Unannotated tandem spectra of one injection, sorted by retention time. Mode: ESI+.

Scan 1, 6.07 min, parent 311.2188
165.088 68
169.106 69
175.151 95
185.080 107
236.160 75
251.237 85
269.246 69
270.281 54
291.177 75
295.219 109
309.113 51
309.237 57
309.251 64
311.216 999

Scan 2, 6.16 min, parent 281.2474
96.088 324
126.133 243
127.112 208
161.132 269
179.177 211
197.157 354
199.103 305
203.178 253
237.221 360
245.219 272
246.248 211
263.238 999
279.230 221
281.251 633

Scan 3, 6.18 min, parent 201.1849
83.085 102
88.073 154
95.086 270
97.060 114
101.059 144
103.076 140
109.103 246
117.095 177
135.101 102
165.160 136
181.163 254
201.187 999

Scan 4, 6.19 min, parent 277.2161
107.082 360
133.103 216
135.115 200
137.123 176
161.137 230
165.163 176
199.129 333
209.147 200
222.117 223
233.123 206
235.048 200
243.206 320
261.219 280
277.219 999

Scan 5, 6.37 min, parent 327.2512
95.081 360
126.099 260
127.041 222
177.108 172
189.165 219
205.132 210
207.205 169
217.189 266
219.199 194
256.171 232
280.262 229
309.240 219
325.243 241
327.247 999

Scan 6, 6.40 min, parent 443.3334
99.045 88
149.126 62
163.144 57
187.024 77
190.953 75
197.224 50
228.052 80
241.172 85
257.156 85
303.228 60
315.169 75
441.265 70
441.381 56
443.329 999

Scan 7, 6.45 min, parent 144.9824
121.967 714
144.981 999

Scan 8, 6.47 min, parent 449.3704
111.079 140
115.111 137
155.109 194
169.198 201
180.179 199
212.171 169
223.171 123
321.163 106
369.289 999
370.300 270
409.196 133
411.258 194
430.331 194
447.269 140

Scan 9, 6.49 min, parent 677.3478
165.091 41
187.151 33
273.187 37
283.118 25
323.259 36
324.264 25
325.272 65
421.272 30
503.322 28
557.403 242
597.455 169
598.457 86
674.463 26
677.347 999

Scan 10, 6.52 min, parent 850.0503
177.115 69
257.247 64
325.271 60
369.298 95
405.228 53
449.257 57
471.241 129
543.977 69
563.976 94
675.983 135
751.536 69
808.000 999
808.995 131
850.049 431

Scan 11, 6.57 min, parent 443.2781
89.060 225
107.069 871
151.096 168
187.028 700
191.179 124
209.190 228
227.202 245
231.047 102
303.291 999
304.294 281
347.319 266
383.249 822
384.243 137
385.240 142

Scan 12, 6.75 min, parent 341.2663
143.107 38
161.137 27
163.071 27
179.106 29
211.143 31
240.227 80
241.162 29
247.236 27
295.232 29
296.300 28
322.276 27
325.199 30
339.248 146
341.264 999

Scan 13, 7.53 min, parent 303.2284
101.058 532
222.219 543
225.121 825
227.127 999
242.250 652
243.237 781
263.231 923

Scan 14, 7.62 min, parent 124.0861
123.089 58
123.965 175
124.039 46
124.088 999

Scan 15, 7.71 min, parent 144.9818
103.955 159
121.966 999
122.967 35
131.961 140
144.981 579

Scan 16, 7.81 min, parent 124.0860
106.026 95
107.082 51
124.085 999

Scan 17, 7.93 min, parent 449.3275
107.087 483
159.114 382
179.084 268
181.073 322
201.083 523
209.142 328
239.159 456
277.189 476
312.279 355
322.277 429
338.284 328
341.165 275
341.311 328
447.301 999

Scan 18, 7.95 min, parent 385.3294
97.066 155
97.095 179
113.095 223
123.113 176
178.167 187
275.271 182
293.287 999
294.290 157
326.307 206
339.384 236
349.240 182
368.389 293
383.313 497
385.332 271

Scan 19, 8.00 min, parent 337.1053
164.158 64
177.159 79
181.160 65
191.182 47
227.887 77
237.215 46
263.260 43
279.270 106
280.261 69
297.281 125
302.305 54
315.268 68
335.225 69
337.110 999

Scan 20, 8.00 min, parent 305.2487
93.065 60
105.071 127
107.088 138
149.142 109
177.157 136
186.139 153
223.163 120
247.136 125
249.181 96
287.236 104
303.253 91
305.252 999

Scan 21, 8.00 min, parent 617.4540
101.063 64
177.107 60
209.168 62
317.172 132
317.258 61
319.191 104
342.285 52
363.311 50
537.396 56
556.382 52
563.404 52
599.423 58
615.419 162
617.458 999

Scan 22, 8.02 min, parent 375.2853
123.111 51
155.110 75
189.128 72
199.171 77
373.259 147
375.283 999

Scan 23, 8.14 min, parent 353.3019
111.057 181
125.122 51
209.146 102
251.305 46
271.252 143
295.169 112
307.264 100
311.345 82
313.288 342
331.299 319
332.299 238
351.207 171
351.283 184
353.297 999

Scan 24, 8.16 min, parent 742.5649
177.110 74
183.147 34
184.136 40
189.160 33
311.298 999
312.301 254
331.236 34
381.207 35
398.194 37
443.282 36
503.346 33
681.532 73
739.382 50
742.574 625

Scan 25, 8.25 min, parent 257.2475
85.097 362
103.076 631
205.192 115
215.153 302
221.138 82
229.223 999
239.243 214
247.225 456
255.236 280

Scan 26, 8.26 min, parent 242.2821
99.042 83
242.283 999

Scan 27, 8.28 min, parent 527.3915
95.049 151
157.102 97
179.105 151
207.137 136
233.077 171
239.266 104
339.221 95
341.310 104
443.299 106
492.416 104
507.412 149
511.390 128
524.345 106
527.387 999

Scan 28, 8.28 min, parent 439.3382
95.085 85
124.116 126
129.092 193
153.090 136
163.109 187
327.260 82
361.331 116
381.323 98
383.252 98
415.153 90
422.319 128
423.356 157
437.307 113
439.342 999

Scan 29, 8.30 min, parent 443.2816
101.059 48
123.116 46
169.101 51
175.108 44
267.206 40
268.216 40
341.278 57
385.251 40
387.326 45
423.364 67
424.371 40
425.373 52
441.362 170
443.275 999

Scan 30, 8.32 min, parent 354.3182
95.006 205
109.096 192
137.092 183
139.116 211
185.149 275
223.096 220
275.276 226
293.292 266
294.292 205
311.296 999
328.303 208
331.308 391
332.302 281
354.317 648

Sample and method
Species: Homo sapiens
Instrument: maXis
Preparation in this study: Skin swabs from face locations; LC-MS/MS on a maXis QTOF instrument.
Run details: time: day 14, 24 hours after use; treatment: Colgate facial cleanser; material: facial skin swab
Title: Colgate facial cleanser longitudinal study Skin samples
Keywords: Facial cleanser, skin, temporal
